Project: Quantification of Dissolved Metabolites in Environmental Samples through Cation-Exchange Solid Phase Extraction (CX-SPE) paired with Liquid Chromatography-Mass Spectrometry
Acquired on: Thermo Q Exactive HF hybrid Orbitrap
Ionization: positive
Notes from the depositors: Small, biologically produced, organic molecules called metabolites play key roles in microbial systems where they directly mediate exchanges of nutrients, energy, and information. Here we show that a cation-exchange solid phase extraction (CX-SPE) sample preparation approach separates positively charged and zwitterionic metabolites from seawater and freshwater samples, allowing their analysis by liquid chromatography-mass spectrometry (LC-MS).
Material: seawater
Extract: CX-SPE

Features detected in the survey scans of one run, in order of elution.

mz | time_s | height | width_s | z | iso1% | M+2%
195.088 | 571 | 6.7e4 | 7 | - | - | -
247.130 | 571 | 6.6e4 | 3 | - | - | -
188.093 | 571 | 6.6e4 | 7 | - | - | -
135.067 | 571 | 6.3e4 | 6 | - | - | -
137.108 | 571 | 6.1e4 | 7 | - | - | -
152.071 | 571 | 6.1e4 | 22 | - | - | -
239.150 | 571 | 5.9e4 | 6 | - | - | -
86.072 | 571 | 5.7e4 | 5 | - | - | -
106.053 | 571 | 5.6e4 | 29 | - | - | -
162.103 | 571 | 5.5e4 | 7 | - | - | -
127.062 | 571 | 5.3e4 | 6 | - | - | -
127.050 | 571 | 5.2e4 | 8 | - | - | -
137.071 | 571 | 4.9e4 | 12 | - | - | -
169.097 | 571 | 4.9e4 | 7 | - | - | -
176.140 | 571 | 4.9e4 | 9 | - | - | -
157.134 | 571 | 4.5e4 | 12 | - | - | -
215.103 | 571 | 4.5e4 | 20 | - | - | -
150.066 | 571 | 4.2e4 | 8 | - | - | -
244.119 | 571 | 4.2e4 | 15 | - | - | -
299.160 | 571 | 4.1e4 | 182 | - | - | -
420.121 | 571 | 4.1e4 | 29 | - | - | -
100.040 | 571 | 4.0e4 | 9 | - | - | -
114.055 | 571 | 4.0e4 | 9 | - | - | -
84.081 | 571 | 4.0e4 | 23 | - | - | -
243.134 | 571 | 3.6e4 | 35 | - | - | -
284.161 | 571 | 3.5e4 | 49 | - | - | -
180.109 | 571 | 3.4e4 | 10 | - | - | -
175.108 | 571 | 3.3e4 | 81 | - | - | -
469.705 | 571 | 3.2e4 | 30 | - | - | -
167.082 | 571 | 3.2e4 | 6 | - | - | -
69.045 | 572 | 1.2e5 | 8 | - | - | -
130.061 | 572 | 3.3e4 | 5 | - | - | -
226.108 | 572 | 2.3e4 | 32 | - | - | -
371.092 | 572 | 2.2e4 | 47 | - | - | -
88.022 | 572 | 2.0e4 | 20 | - | - | -
98.097 | 572 | 2.1e4 | 38 | - | - | -
162.113 | 572 | 2.1e4 | 9 | - | - | -
133.064 | 573 | 2.8e4 | 46 | - | - | -
379.172 | 573 | 2.3e4 | 14 | - | - | -
319.055 | 573 | 1.8e4 | 15 | - | - | -
289.140 | 573 | 1.7e4 | 9 | - | - | -
120.081 | 574 | 2.5e4 | 19 | - | - | -
248.124 | 574 | 2.4e4 | 20 | - | - | -
170.118 | 574 | 1.9e4 | 22 | - | - | -
425.179 | 575 | 2.7e4 | 20 | - | - | -
243.150 | 575 | 2.7e4 | 35 | - | - | -
122.060 | 575 | 2.5e4 | 36 | - | - | -
174.113 | 575 | 2.2e4 | 8 | - | - | -
128.071 | 575 | 1.9e4 | 15 | - | - | -
138.969 | 575 | 1.8e4 | 9 | - | - | -
115.051 | 576 | 5.4e4 | 12 | - | - | -
210.113 | 576 | 2.0e4 | 8 | - | - | -
336.326 | 578 | 3.5e4 | 18 | - | - | -
313.143 | 578 | 2.9e4 | 8 | - | - | -
246.243 | 578 | 2.8e4 | 70 | - | - | -
317.171 | 578 | 2.3e4 | 17 | - | - | -
340.619 | 578 | 2.1e4 | 27 | - | - | -
456.027 | 579 | 7.2e4 | 141 | - | - | -
256.059 | 579 | 7.0e4 | 197 | - | - | -
252.049 | 579 | 6.9e4 | 82 | - | - | -
406.204 | 579 | 3.3e4 | 139 | - | - | -
158.081 | 579 | 2.4e4 | 107 | - | - | -
148.112 | 579 | 2.2e4 | 26 | - | - | -
150.092 | 579 | 2.0e4 | 7 | - | - | -
135.044 | 579 | 1.8e4 | 7 | - | - | -
355.935 | 580 | 2.5e4 | 11 | - | - | -
414.120 | 580 | 2.3e4 | 9 | - | - | -
302.306 | 580 | 2.3e4 | 7 | - | - | -
615.262 | 580 | 2.2e4 | 29 | - | - | -
277.200 | 580 | 2.1e4 | 18 | - | - | -
198.149 | 580 | 2.0e4 | 7 | - | - | -
224.092 | 580 | 1.7e4 | 12 | - | - | -
105.045 | 581 | 7.7e4 | 7 | - | - | -
136.022 | 581 | 6.0e4 | 27 | - | - | -
349.994 | 581 | 2.8e4 | 83 | - | - | -
456.156 | 581 | 2.7e4 | 9 | - | - | -
370.963 | 581 | 2.6e4 | 86 | - | - | -
173.071 | 581 | 2.2e4 | 13 | - | - | -
79.042 | 581 | 2.2e4 | 137 | - | - | -
229.199 | 581 | 2.0e4 | 14 | - | - | -
216.067 | 581 | 1.7e4 | 15 | - | - | -
561.210 | 581 | 1.7e4 | 9 | - | - | -
458.025 | 582 | 3.5e4 | 96 | - | - | -
217.119 | 582 | 3.0e4 | 10 | - | - | -
452.322 | 582 | 2.2e4 | 9 | - | - | -
142.123 | 582 | 2.0e4 | 41 | - | - | -
165.066 | 583 | 3.7e4 | 12 | - | - | -
358.163 | 583 | 2.5e4 | 100 | - | - | -
185.129 | 583 | 1.9e4 | 9 | - | - | -
245.096 | 583 | 1.8e4 | 9 | - | - | -
107.090 | 584 | 3.2e4 | 14 | - | - | -
91.095 | 584 | 2.7e4 | 72 | - | - | -
199.127 | 584 | 2.6e4 | 8 | - | - | -
430.023 | 584 | 2.1e4 | 17 | - | - | -
110.080 | 584 | 2.1e4 | 5 | - | - | -
227.139 | 584 | 1.8e4 | 26 | - | - | -
96.078 | 584 | 1.7e4 | 9 | - | - | -
86.061 | 585 | 1.3e5 | 57 | - | - | -
166.087 | 585 | 6.3e4 | 14 | - | - | -
128.119 | 585 | 6.2e4 | 8 | - | - | -
353.936 | 585 | 5.3e4 | 25 | - | - | -
375.081 | 585 | 2.8e4 | 5 | - | - | -
385.197 | 585 | 2.4e4 | 34 | - | - | -
218.139 | 585 | 2.3e4 | 8 | - | - | -
247.130 | 585 | 2.2e4 | 9 | - | - | -
176.140 | 585 | 2.1e4 | 27 | - | - | -
170.027 | 585 | 2.0e4 | 25 | - | - | -
91.042 | 585 | 2.0e4 | 31 | - | - | -
86.072 | 585 | 2.0e4 | 8 | - | - | -
113.083 | 586 | 4.1e4 | 5 | - | - | -
155.129 | 586 | 2.8e4 | 8 | - | - | -
167.129 | 586 | 2.7e4 | 8 | - | - | -
237.076 | 586 | 2.3e4 | 75 | - | - | -
722.510 | 586 | 2.1e4 | 16 | - | - | -
206.104 | 586 | 2.0e4 | 5 | - | - | -
157.109 | 586 | 2.0e4 | 9 | - | - | -
158.129 | 586 | 1.9e4 | 7 | - | - | -
150.113 | 586 | 1.8e4 | 10 | - | - | -
157.170 | 587 | 2.7e4 | 64 | - | - | -
242.223 | 587 | 2.6e4 | 40 | - | - | -
133.099 | 587 | 2.6e4 | 9 | - | - | -
138.969 | 587 | 2.1e4 | 8 | - | - | -
158.154 | 588 | 6.7e4 | 48 | - | - | -
352.047 | 588 | 3.7e4 | 93 | - | - | -
200.103 | 588 | 2.2e4 | 41 | - | - | -
474.646 | 588 | 2.1e4 | 22 | - | - | -
174.113 | 588 | 2.0e4 | 12 | - | - | -
239.150 | 588 | 1.9e4 | 6 | - | - | -
122.082 | 588 | 1.8e4 | 8 | - | - | -
109.102 | 588 | 1.7e4 | 16 | - | - | -
131.126 | 588 | 1.7e4 | 7 | - | - | -
212.901 | 589 | 2.2e4 | 55 | - | - | -
281.150 | 589 | 1.7e4 | 9 | - | - | -
191.093 | 590 | 1.8e4 | 12 | - | - | -
217.089 | 590 | 1.8e4 | 17 | - | - | -
190.144 | 590 | 1.4e5 | 11 | - | - | -
173.092 | 590 | 7.2e4 | 14 | - | - | -
193.002 | 590 | 2.4e4 | 9 | - | - | -
351.991 | 590 | 2.3e4 | 25 | - | - | -
561.083 | 590 | 2.0e4 | 26 | - | - | -
105.045 | 593 | 8.0e4 | 9 | - | - | -
154.050 | 593 | 3.3e4 | 15 | - | - | -
232.062 | 593 | 2.9e4 | 38 | - | - | -
131.163 | 593 | 2.3e4 | 52 | - | - | -
86.097 | 593 | 1.7e4 | 18 | - | - | -
233.112 | 593 | 1.7e4 | 12 | - | - | -
171.077 | 594 | 2.6e4 | 13 | - | - | -
133.064 | 594 | 2.5e4 | 34 | - | - | -
186.222 | 594 | 1.7e4 | 8 | - | - | -
114.103 | 595 | 1.3e5 | 4 | - | - | -
151.062 | 595 | 6.4e4 | 10 | - | - | -
116.082 | 595 | 6.2e4 | 4 | - | - | -
369.102 | 595 | 2.0e4 | 19 | - | - | -
131.118 | 595 | 1.9e4 | 8 | - | - | -
157.134 | 595 | 1.8e4 | 13 | - | - | -
154.087 | 595 | 1.7e4 | 6 | - | - | -
143.045 | 596 | 2.4e4 | 6 | - | - | -
111.017 | 597 | 2.9e4 | 8 | - | - | -
296.053 | 597 | 2.6e4 | 6 | - | - | -
525.105 | 597 | 1.7e4 | 7 | - | - | -
230.248 | 598 | 2.5e4 | 49 | - | - | -
401.248 | 598 | 2.0e4 | 8 | - | - | -
272.152 | 598 | 1.9e4 | 14 | - | - | -
550.709 | 598 | 1.8e4 | 6 | - | - | -
169.097 | 598 | 1.8e4 | 44 | - | - | -
230.150 | 598 | 1.7e4 | 9 | - | - | -
452.322 | 598 | 1.7e4 | 22 | - | - | -
413.988 | 599 | 6.8e4 | 175 | - | - | -
187.144 | 599 | 4.3e4 | 25 | - | - | -
469.705 | 599 | 3.7e4 | 35 | - | - | -
678.997 | 599 | 2.4e4 | 10 | - | - | -
227.229 | 599 | 2.1e4 | 19 | - | - | -
379.592 | 599 | 2.1e4 | 6 | - | - | -
445.383 | 600 | 2.7e4 | 84 | - | - | -
210.113 | 600 | 2.2e4 | 40 | - | - | -
335.158 | 600 | 1.8e4 | 24 | - | - | -
226.108 | 600 | 1.7e4 | 16 | - | - | -
224.092 | 600 | 1.7e4 | 19 | - | - | -
431.014 | 601 | 7.7e4 | 176 | - | - | -
539.228 | 601 | 7.3e4 | 86 | 1 | 23 | -
189.020 | 601 | 2.5e4 | 297 | - | - | -
397.974 | 601 | 2.3e4 | 9 | - | - | -
209.154 | 601 | 2.0e4 | 7 | - | - | -
430.024 | 601 | 1.9e4 | 9 | - | - | -
266.173 | 601 | 1.7e4 | 15 | - | - | -
194.129 | 601 | 1.6e4 | 12 | - | - | -
136.047 | 602 | 3.2e4 | 10 | - | - | -
231.044 | 602 | 2.1e4 | 22 | - | - | -
466.991 | 602 | 1.9e4 | 6 | - | - | -
219.047 | 602 | 1.8e4 | 40 | - | - | -
315.157 | 602 | 1.7e4 | 7 | - | - | -
156.102 | 602 | 1.7e4 | 7 | - | - | -
105.045 | 603 | 7.5e4 | 20 | - | - | -
162.076 | 603 | 4.2e4 | 18 | - | - | -
176.128 | 603 | 3.0e4 | 11 | - | - | -
136.971 | 603 | 1.8e4 | 24 | - | - | -
302.306 | 604 | 1.7e4 | 14 | - | - | -
380.174 | 604 | 1.7e4 | 28 | - | - | -
128.057 | 605 | 8.0e4 | 11 | - | - | -
466.122 | 605 | 1.9e4 | 11 | - | - | -
233.112 | 605 | 1.9e4 | 38 | - | - | -
88.022 | 605 | 1.9e4 | 28 | - | - | -
155.118 | 605 | 1.6e4 | 7 | - | - | -
429.198 | 605 | 3.8e4 | 75 | - | - | -
123.067 | 605 | 3.2e4 | 19 | - | - | -
128.071 | 605 | 2.1e4 | 8 | - | - | -
275.992 | 606 | 9.7e4 | 10 | - | - | -
348.134 | 606 | 4.6e4 | 10 | - | - | -
100.040 | 606 | 2.7e4 | 23 | - | - | -
698.167 | 606 | 2.2e4 | 8 | - | - | -
465.098 | 606 | 1.9e4 | 5 | - | - | -
106.053 | 607 | 4.5e4 | 18 | - | - | -
225.087 | 607 | 3.4e4 | 20 | - | - | -
102.055 | 607 | 2.9e4 | 28 | - | - | -
138.055 | 607 | 2.0e4 | 8 | - | - | -
155.082 | 607 | 1.8e4 | 40 | - | - | -
86.072 | 607 | 1.7e4 | 8 | - | - | -
487.080 | 608 | 6.0e4 | 12 | - | - | -
277.199 | 608 | 2.5e4 | 28 | - | - | -
238.108 | 608 | 1.6e4 | 8 | - | - | -
120.066 | 609 | 1.3e5 | 15 | - | - | -
234.134 | 609 | 1.7e4 | 4 | - | - | -
142.080 | 610 | 2.9e4 | 9 | - | - | -
180.045 | 610 | 2.3e4 | 10 | - | - | -
153.102 | 610 | 2.2e4 | 24 | - | - | -
187.119 | 610 | 1.8e4 | 12 | - | - | -
216.124 | 610 | 1.8e4 | 20 | - | - | -
425.179 | 610 | 1.7e4 | 9 | - | - | -
68.050 | 610 | 1.7e4 | 12 | - | - | -
156.052 | 610 | 1.6e4 | 5 | - | - | -
239.026 | 611 | 6.7e4 | 12 | - | - | -
131.126 | 611 | 1.7e4 | 6 | - | - | -
142.080 | 612 | 2.5e4 | 5 | - | - | -
208.119 | 612 | 2.3e4 | 22 | - | - | -
162.103 | 612 | 1.9e4 | 15 | - | - | -
407.050 | 612 | 1.7e4 | 17 | - | - | -
107.050 | 613 | 3.9e4 | 43 | - | - | -
182.081 | 613 | 3.2e4 | 31 | - | - | -
147.040 | 613 | 1.8e4 | 6 | - | - | -
247.129 | 613 | 1.7e4 | 11 | - | - | -
316.015 | 613 | 1.7e4 | 13 | - | - | -
206.103 | 613 | 1.7e4 | 18 | - | - | -
64.017 | 614 | 1.3e5 | 454 | - | - | -
129.041 | 614 | 3.4e4 | 13 | - | - | -
103.956 | 615 | 1.9e4 | 87 | - | - | -
170.097 | 615 | 1.7e4 | 25 | - | - | -
181.145 | 615 | 1.7e4 | 8 | - | - | -
140.082 | 616 | 1.3e5 | 20 | - | - | -
102.067 | 616 | 1.2e5 | 4 | - | - | -
130.098 | 616 | 1.2e5 | 4 | - | - | -
154.098 | 616 | 1.0e5 | 4 | - | - | -
128.118 | 616 | 9.3e4 | 4 | - | - | -
130.134 | 616 | 8.8e4 | 7 | - | - | -
151.098 | 616 | 7.6e4 | 19 | - | - | -
137.082 | 616 | 7.5e4 | 16 | - | - | -
100.087 | 616 | 7.5e4 | 9 | - | - | -
169.109 | 616 | 6.8e4 | 9 | - | - | -
138.103 | 616 | 6.7e4 | 26 | - | - | -
144.113 | 616 | 6.5e4 | 4 | - | - | -
116.082 | 616 | 6.3e4 | 10 | - | - | -
153.114 | 616 | 6.0e4 | 4 | - | - | -
168.113 | 616 | 5.9e4 | 19 | - | - | -
139.098 | 616 | 5.5e4 | 9 | - | - | -
156.113 | 616 | 5.0e4 | 14 | - | - | -
155.093 | 616 | 5.0e4 | 8 | - | - | -
99.067 | 616 | 4.8e4 | 11 | - | - | -
100.051 | 616 | 4.6e4 | 9 | - | - | -
152.118 | 616 | 4.6e4 | 9 | - | - | -
183.124 | 616 | 4.2e4 | 16 | - | - | -
154.134 | 616 | 3.9e4 | 14 | - | - | -
88.088 | 616 | 3.7e4 | 8 | - | - | -
155.129 | 616 | 3.6e4 | 10 | - | - | -
167.129 | 616 | 3.6e4 | 16 | - | - | -
158.093 | 616 | 3.5e4 | 15 | - | - | -
172.108 | 616 | 3.5e4 | 9 | - | - | -
132.066 | 616 | 3.4e4 | 13 | - | - | -
179.093 | 616 | 3.2e4 | 26 | - | - | -
141.077 | 616 | 3.2e4 | 24 | - | - | -
175.098 | 616 | 3.1e4 | 28 | - | - | -
127.098 | 616 | 3.0e4 | 14 | - | - | -
177.114 | 616 | 2.9e4 | 24 | - | - | -
381.110 | 616 | 2.9e4 | 14 | - | - | -
180.113 | 616 | 2.7e4 | 29 | - | - | -
249.124 | 616 | 2.4e4 | 24 | - | - | -
132.077 | 616 | 2.2e4 | 15 | - | - | -
86.072 | 616 | 2.1e4 | 16 | - | - | -
159.113 | 616 | 2.0e4 | 25 | - | - | -
230.150 | 616 | 1.8e4 | 23 | - | - | -
178.098 | 616 | 1.8e4 | 6 | - | - | -
150.113 | 616 | 1.8e4 | 6 | - | - | -
284.161 | 617 | 2.6e4 | 17 | - | - | -
127.050 | 617 | 2.2e4 | 62 | - | - | -
540.231 | 617 | 2.0e4 | 38 | - | - | -
170.118 | 617 | 2.0e4 | 134 | - | - | -
227.226 | 617 | 1.9e4 | 28 | - | - | -
239.149 | 617 | 1.8e4 | 167 | - | - | -
385.099 | 618 | 4.5e4 | 12 | - | - | -
132.043 | 618 | 3.7e4 | 11 | - | - | -
257.037 | 618 | 2.4e4 | 13 | - | - | -
368.601 | 618 | 2.4e4 | 21 | - | - | -
176.140 | 618 | 2.1e4 | 26 | - | - | -
174.011 | 619 | 8.5e4 | 12 | - | - | -
447.692 | 619 | 7.4e4 | 69 | - | - | -
152.029 | 619 | 6.5e4 | 12 | - | - | -
134.081 | 619 | 4.2e4 | 22 | - | - | -
564.131 | 619 | 2.9e4 | 6 | - | - | -
336.326 | 619 | 2.1e4 | 27 | - | - | -
211.071 | 619 | 1.8e4 | 13 | - | - | -
229.199 | 619 | 1.7e4 | 31 | - | - | -
105.045 | 620 | 7.3e4 | 6 | - | - | -
141.955 | 620 | 3.9e4 | 9 | - | - | -
223.960 | 620 | 2.2e4 | 8 | - | - | -
576.194 | 620 | 2.0e4 | 22 | - | - | -
336.180 | 620 | 1.8e4 | 14 | - | - | -
154.087 | 620 | 1.8e4 | 13 | - | - | -
128.071 | 620 | 1.8e4 | 11 | - | - | -
261.121 | 620 | 1.7e4 | 24 | - | - | -
678.997 | 620 | 1.7e4 | 42 | - | - | -
353.043 | 621 | 5.8e4 | 9 | - | - | -
106.053 | 621 | 4.0e4 | 13 | - | - | -
536.165 | 622 | 1.8e4 | 9 | - | - | -
313.143 | 623 | 2.6e4 | 116 | - | - | -
275.278 | 623 | 2.1e4 | 124 | - | - | -
223.038 | 624 | 5.4e4 | 10 | - | - | -
267.003 | 624 | 2.0e4 | 7 | - | - | -
161.092 | 625 | 4.3e4 | 13 | - | - | -
146.081 | 625 | 2.3e4 | 11 | - | - | -
240.065 | 626 | 3.3e4 | 9 | - | - | -
147.077 | 626 | 1.7e4 | 9 | - | - | -
195.077 | 627 | 3.7e4 | 11 | - | - | -
245.021 | 627 | 2.1e4 | 7 | - | - | -
504.125 | 627 | 2.1e4 | 22 | - | - | -
137.107 | 627 | 1.8e4 | 47 | - | - | -
115.051 | 628 | 2.2e4 | 8 | - | - | -
175.072 | 629 | 3.6e4 | 9 | - | - | -
189.087 | 629 | 3.6e4 | 16 | - | - | -
128.071 | 629 | 2.1e4 | 14 | - | - | -
247.140 | 630 | 2.2e4 | 12 | - | - | -
140.057 | 631 | 2.6e4 | 134 | - | - | -
227.223 | 631 | 1.7e4 | 5 | - | - | -
371.092 | 632 | 2.0e4 | 39 | - | - | -
474.144 | 632 | 1.8e4 | 23 | - | - | -
322.910 | 632 | 1.7e4 | 11 | - | - | -
106.053 | 634 | 4.4e4 | 9 | - | - | -
722.510 | 635 | 1.8e4 | 50 | - | - | -
351.992 | 635 | 1.8e4 | 28 | - | - | -
314.018 | 636 | 3.9e4 | 56 | - | - | -
84.058 | 636 | 2.4e4 | 42 | - | - | -
615.261 | 636 | 1.9e4 | 22 | - | - | -
466.991 | 636 | 1.9e4 | 49 | - | - | -
153.102 | 636 | 1.7e4 | 19 | - | - | -
215.088 | 636 | 1.7e4 | 9 | - | - | -
158.077 | 637 | 6.5e4 | 31 | - | - | -
179.056 | 637 | 4.4e4 | 31 | - | - | -
173.129 | 637 | 2.2e4 | 19 | - | - | -
162.076 | 637 | 2.1e4 | 27 | - | - | -
103.095 | 637 | 1.7e4 | 8 | - | - | -
250.178 | 637 | 1.6e4 | 7 | - | - | -
148.112 | 639 | 1.8e4 | 61 | - | - | -
203.103 | 640 | 2.8e4 | 15 | - | - | -
515.988 | 640 | 2.1e4 | 34 | - | - | -
532.440 | 640 | 2.0e4 | 14 | - | - | -
405.200 | 641 | 1.3e5 | 208 | - | - | -
94.042 | 641 | 2.1e4 | 25 | - | - | -
397.398 | 641 | 1.8e4 | 10 | - | - | -
164.107 | 642 | 1.8e4 | 13 | - | - | -
416.373 | 643 | 2.0e4 | 28 | - | - | -
159.031 | 643 | 1.7e4 | 49 | - | - | -
448.194 | 645 | 3.8e4 | 49 | - | - | -
132.077 | 646 | 1.8e4 | 21 | - | - | -
176.140 | 647 | 1.9e4 | 59 | - | - | -
209.154 | 647 | 1.8e4 | 93 | - | - | -
106.053 | 648 | 4.4e4 | 10 | - | - | -
146.081 | 648 | 2.1e4 | 18 | - | - | -
115.051 | 649 | 2.3e4 | 37 | - | - | -
130.050 | 650 | 5.2e4 | 4 | - | - | -
233.124 | 650 | 2.6e4 | 18 | - | - | -
133.061 | 651 | 3.9e4 | 14 | - | - | -
475.705 | 651 | 2.5e4 | 81 | - | - | -
180.102 | 651 | 1.7e4 | 33 | - | - | -
336.326 | 652 | 1.8e4 | 11 | - | - | -
124.040 | 654 | 5.8e4 | 13 | - | - | -
348.126 | 654 | 3.4e4 | 11 | - | - | -
175.072 | 654 | 2.4e4 | 16 | - | - | -
370.108 | 654 | 1.7e4 | 7 | - | - | -
132.066 | 654 | 1.7e4 | 32 | - | - | -
252.144 | 655 | 1.3e5 | 20 | 1 | 10 | -
137.038 | 655 | 5.2e4 | 14 | - | - | -
169.058 | 655 | 2.2e4 | 23 | - | - | -
316.189 | 655 | 2.0e4 | 162 | - | - | -
177.030 | 655 | 1.8e4 | 12 | - | - | -
130.050 | 656 | 9.7e4 | 21 | - | - | -
343.054 | 656 | 1.8e4 | 9 | - | - | -
120.056 | 658 | 4.3e4 | 11 | - | - | -
158.097 | 658 | 1.8e4 | 8 | - | - | -
106.066 | 658 | 1.7e4 | 21 | - | - | -
164.107 | 658 | 1.6e4 | 12 | - | - | -
127.087 | 659 | 1.4e5 | 4 | - | - | -
154.098 | 659 | 1.4e5 | 4 | - | - | -
141.074 | 659 | 1.4e5 | 3 | - | - | -
